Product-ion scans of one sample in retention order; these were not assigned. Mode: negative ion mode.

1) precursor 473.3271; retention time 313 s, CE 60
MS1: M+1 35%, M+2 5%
69.033  135
76.984  96
96.959  184
194.900  99
282.774  121
453.360  123
473.327  1000

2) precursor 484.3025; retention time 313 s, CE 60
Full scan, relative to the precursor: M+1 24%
61.987  1000

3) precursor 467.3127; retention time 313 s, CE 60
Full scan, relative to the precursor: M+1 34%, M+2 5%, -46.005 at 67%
54.981  177
57.033  666
58.028  1000
61.987  338
62.883  138
96.959  202
230.779  161
261.820  170
320.682  191
324.111  167
389.746  165
436.519  201
438.688  171
461.281  191

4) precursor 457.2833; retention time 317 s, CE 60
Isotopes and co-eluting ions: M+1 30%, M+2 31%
61.987  830
150.868  882
241.834  1000
338.787  957
429.333  865

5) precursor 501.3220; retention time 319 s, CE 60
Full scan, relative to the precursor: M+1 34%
61.987  1000
67.051  143
69.005  131
72.931  128
84.947  137
96.958  298
121.139  156
134.927  147
257.759  149
501.324  604

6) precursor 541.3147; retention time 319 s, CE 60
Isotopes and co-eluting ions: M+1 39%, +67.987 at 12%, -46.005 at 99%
54.085  180
61.987  321
79.956  398
96.959  1000
205.975  174
271.935  182
305.993  180

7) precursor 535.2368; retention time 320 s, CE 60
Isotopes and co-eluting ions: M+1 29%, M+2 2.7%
53.934  68
61.987  87
79.956  1000
83.049  114
95.951  378
96.959  693
105.917  93
122.892  80
159.065  107
193.043  91
202.077  117
485.568  89

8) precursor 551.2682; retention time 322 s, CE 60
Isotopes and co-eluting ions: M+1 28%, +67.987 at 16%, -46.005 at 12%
61.987  606
79.956  910
95.951  225
96.959  1000
177.819  147
495.365  129
515.911  116
528.141  130
536.607  125

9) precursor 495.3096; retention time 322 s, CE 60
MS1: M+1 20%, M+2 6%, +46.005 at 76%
60.072  33
78.958  1000
79.956  50
81.980  31
96.959  55
97.904  36
102.975  47
221.251  37
266.941  34
288.875  36

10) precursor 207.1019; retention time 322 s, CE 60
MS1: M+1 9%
61.987  1000
81.033  467
92.996  93
149.060  498
177.055  568

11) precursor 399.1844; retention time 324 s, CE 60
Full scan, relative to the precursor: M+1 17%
65.970  29
79.956  1000
95.951  131
96.958  51
225.762  28
383.803  33
399.182  75

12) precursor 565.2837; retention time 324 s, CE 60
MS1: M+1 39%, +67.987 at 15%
61.060  86
61.987  182
79.956  810
95.950  93
96.959  1000
99.068  98
309.832  81

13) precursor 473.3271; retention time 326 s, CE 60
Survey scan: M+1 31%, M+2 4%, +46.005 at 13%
54.026  431
64.900  488
64.950  434
183.840  604
305.077  559
315.994  570
353.248  627
473.327  1000

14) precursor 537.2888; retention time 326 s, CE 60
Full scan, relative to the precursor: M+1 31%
61.987  112
79.956  700
96.959  1000
289.290  65
306.895  72
325.070  69

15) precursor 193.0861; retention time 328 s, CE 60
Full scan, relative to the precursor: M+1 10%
61.987  695
101.923  84
177.054  1000
190.087  73
193.086  357

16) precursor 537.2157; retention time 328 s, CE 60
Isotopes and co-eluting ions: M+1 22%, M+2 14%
61.987  131
71.902  34
79.956  254
95.951  38
96.959  1000
102.938  32
391.283  165

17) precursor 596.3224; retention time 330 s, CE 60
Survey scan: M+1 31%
61.987  164
132.044  261
160.039  1000
162.055  174
208.928  108
224.865  113
521.220  139

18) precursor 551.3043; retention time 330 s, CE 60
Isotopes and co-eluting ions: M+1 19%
54.055  37
54.934  38
61.987  192
79.956  326
95.951  100
96.959  1000
160.840  59
210.092  41
343.161  42

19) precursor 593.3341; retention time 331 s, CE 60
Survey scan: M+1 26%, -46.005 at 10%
59.012  1000
61.987  968
337.040  820
437.525  663
447.442  724
573.671  766
586.777  712

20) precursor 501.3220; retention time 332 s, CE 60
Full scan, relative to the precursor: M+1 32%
61.987  1000
83.049  292
96.958  241
501.323  231

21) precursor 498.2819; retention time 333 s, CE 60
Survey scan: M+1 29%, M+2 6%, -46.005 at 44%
61.987  1000

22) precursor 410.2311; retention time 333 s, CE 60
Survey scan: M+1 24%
52.628  125
78.958  1000
86.824  137
86.902  131
92.343  581
142.768  168
147.705  150
212.811  144
224.701  140

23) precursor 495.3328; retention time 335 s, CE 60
58.046  32
61.987  38
78.958  1000
96.959  69
166.103  41
271.131  49
293.063  41
474.451  43

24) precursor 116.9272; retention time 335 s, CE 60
50.281  37
50.805  42
64.600  52
80.688  46
92.344  64
99.291  51
99.924  1000
116.927  79

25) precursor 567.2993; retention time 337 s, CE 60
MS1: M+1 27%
61.987  163
79.956  271
92.102  31
95.950  39
96.959  1000
371.859  35
426.947  36
477.283  34
496.571  36

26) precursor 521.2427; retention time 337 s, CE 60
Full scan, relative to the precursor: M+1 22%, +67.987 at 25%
61.987  1000
79.956  245
96.959  385
101.868  234
140.147  248
155.192  229
222.132  239
234.813  297
469.331  297

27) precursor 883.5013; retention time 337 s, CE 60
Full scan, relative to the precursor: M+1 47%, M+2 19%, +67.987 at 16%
103.919  811
123.944  712
148.841  776
546.905  1000
560.802  867

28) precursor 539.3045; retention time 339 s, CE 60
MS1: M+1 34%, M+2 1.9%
61.987  42
79.956  176
80.964  49
83.049  52
95.951  52
96.959  1000
539.304  52

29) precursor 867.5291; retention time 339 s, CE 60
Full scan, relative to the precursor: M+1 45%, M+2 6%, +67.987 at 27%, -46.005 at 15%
102.943  624
168.847  1000
539.742  813
833.406  815

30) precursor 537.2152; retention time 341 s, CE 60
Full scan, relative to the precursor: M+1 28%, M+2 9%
61.987  58
79.956  210
95.951  145
96.959  1000
391.285  71
445.206  41
507.241  21

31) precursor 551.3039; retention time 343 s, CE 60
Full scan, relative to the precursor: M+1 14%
61.987  624
79.956  711
95.951  210
96.959  1000
198.811  105
225.865  119

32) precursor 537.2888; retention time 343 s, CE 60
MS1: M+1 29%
61.987  93
79.956  219
80.964  39
95.951  150
96.959  1000
391.283  40
537.287  63

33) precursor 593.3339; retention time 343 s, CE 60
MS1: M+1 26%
60.060  559
61.987  1000
111.931  618
120.080  618
124.096  512
125.906  570
162.115  613
390.446  675

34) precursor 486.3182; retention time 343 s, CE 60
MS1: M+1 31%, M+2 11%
61.987  1000

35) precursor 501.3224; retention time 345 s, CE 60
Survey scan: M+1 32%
61.987  1000
159.046  354
241.122  289
241.147  323
249.274  303
380.322  339

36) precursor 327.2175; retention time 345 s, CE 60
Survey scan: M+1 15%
55.892  641
61.987  898
87.940  700
143.817  1000
163.825  896
174.991  743
190.109  692
201.207  846

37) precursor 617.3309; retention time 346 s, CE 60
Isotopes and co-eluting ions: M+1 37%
121.119  698
127.977  875
137.861  855
150.053  787
213.239  1000
307.150  826
521.206  918

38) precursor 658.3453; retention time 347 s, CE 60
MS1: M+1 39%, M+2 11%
61.987  1000
92.343  42

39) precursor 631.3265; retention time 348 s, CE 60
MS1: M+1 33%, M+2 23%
59.012  765
80.086  574
134.096  777
218.009  680
310.328  678
324.334  709
330.982  688
521.273  1000

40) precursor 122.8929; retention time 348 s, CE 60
55.643  735
58.504  752
61.987  1000
66.103  756
70.427  722
113.815  867

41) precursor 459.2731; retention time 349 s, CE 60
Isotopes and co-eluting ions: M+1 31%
51.332  106
61.987  166
80.974  121
92.344  1000
135.188  128
168.633  130
214.510  128
292.398  153

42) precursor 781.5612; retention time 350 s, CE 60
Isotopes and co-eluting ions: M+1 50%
57.727  378
71.153  383
83.815  475
92.340  1000
122.239  449
138.973  378
139.737  397
164.578  469
168.315  385
278.450  391

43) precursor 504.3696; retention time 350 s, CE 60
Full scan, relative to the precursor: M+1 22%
61.987  631
130.086  1000
179.921  492
247.082  465
306.379  495
432.436  628

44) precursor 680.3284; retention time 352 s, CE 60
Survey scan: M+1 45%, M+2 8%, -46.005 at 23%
61.987  1000
105.122  148
184.186  159
190.218  163
249.173  220
317.089  189
521.230  183

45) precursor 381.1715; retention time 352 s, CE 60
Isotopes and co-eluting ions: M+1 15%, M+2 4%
79.956  1000
80.964  81
96.959  109
121.038  41
219.257  45
328.370  48
371.956  48

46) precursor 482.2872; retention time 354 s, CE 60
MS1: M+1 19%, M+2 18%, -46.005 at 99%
61.987  1000
76.001  28
96.959  129
229.132  30
386.447  30

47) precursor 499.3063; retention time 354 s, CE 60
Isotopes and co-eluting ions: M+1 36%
56.008  184
60.092  203
61.987  319
79.891  222
96.959  258
103.000  225
129.900  204
151.019  242
221.051  259
499.307  1000

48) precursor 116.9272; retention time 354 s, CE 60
91.434  35
97.852  33
99.924  1000
100.925  72
116.927  175

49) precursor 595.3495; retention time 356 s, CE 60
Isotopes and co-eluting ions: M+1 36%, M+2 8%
59.012  779
94.065  132
96.081  148
124.075  160
134.096  1000
233.930  104
516.897  124

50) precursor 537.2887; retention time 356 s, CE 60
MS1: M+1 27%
56.070  49
57.967  41
61.987  109
78.958  69
79.956  452
95.951  228
96.959  1000
174.945  50
272.726  52
509.096  52

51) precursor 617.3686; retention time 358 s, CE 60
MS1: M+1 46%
59.012  1000
61.987  523
68.044  427
117.880  453
121.903  423
162.080  419
388.955  548

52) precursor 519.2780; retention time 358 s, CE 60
79.956  1000
192.849  44
260.015  40
398.161  40
432.832  44

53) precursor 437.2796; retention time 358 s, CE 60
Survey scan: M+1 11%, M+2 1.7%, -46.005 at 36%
76.953  201
119.003  154
154.091  165
366.065  160
390.274  1000
391.279  684

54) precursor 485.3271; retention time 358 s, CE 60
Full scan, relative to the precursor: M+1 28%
61.987  1000
89.110  164
125.980  162
237.285  159
464.540  162

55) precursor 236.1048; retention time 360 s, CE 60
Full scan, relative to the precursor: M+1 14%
65.228  159
92.344  954
111.746  183
148.052  1000
177.091  703

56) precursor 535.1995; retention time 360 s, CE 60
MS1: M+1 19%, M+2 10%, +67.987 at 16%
50.966  143
61.021  156
61.987  1000
96.958  219
119.121  206
174.965  173
190.214  195
192.871  201

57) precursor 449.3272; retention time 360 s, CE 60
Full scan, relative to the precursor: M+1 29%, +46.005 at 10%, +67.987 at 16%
51.091  247
60.305  311
68.925  295
87.582  269
92.342  1000
101.004  368
313.973  383

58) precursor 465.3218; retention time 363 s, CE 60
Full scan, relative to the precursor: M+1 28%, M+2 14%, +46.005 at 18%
52.046  106
59.937  112
96.959  1000
168.176  122
223.860  135
362.669  146

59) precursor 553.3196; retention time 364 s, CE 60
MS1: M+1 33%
59.960  195
61.987  955
79.956  480
95.950  782
96.958  1000
153.048  228
162.089  227
164.158  246
249.127  226
395.669  216
521.250  313

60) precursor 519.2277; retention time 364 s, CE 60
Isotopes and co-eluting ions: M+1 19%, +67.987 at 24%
61.987  177
79.956  1000
151.047  158
165.018  173
349.319  196

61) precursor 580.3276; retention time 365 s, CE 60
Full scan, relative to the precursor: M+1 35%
51.924  46
64.902  44
76.031  55
116.049  1000
131.037  89
144.044  579
146.060  80
294.799  56

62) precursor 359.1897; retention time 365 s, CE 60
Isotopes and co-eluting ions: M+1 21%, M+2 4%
57.179  27
79.956  1000
87.615  25
92.344  57
104.465  23
108.434  23
168.399  33
307.733  24
342.963  25

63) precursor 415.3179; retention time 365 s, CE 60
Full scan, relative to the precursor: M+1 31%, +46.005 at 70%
61.200  225
71.753  258
92.343  1000
127.221  240
144.319  290
362.479  229
368.683  260
398.315  253

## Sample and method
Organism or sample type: Rattus norvegicus
Instrument: Thermo Q Exactive Orbitrap
Sample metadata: dose: 0.07875 g/kg body weight; material: feces; treatment: Rhododendron molle extract; time: 2 weeks; health: CCl4-induced liver fibrosis; sample source: RM
Title: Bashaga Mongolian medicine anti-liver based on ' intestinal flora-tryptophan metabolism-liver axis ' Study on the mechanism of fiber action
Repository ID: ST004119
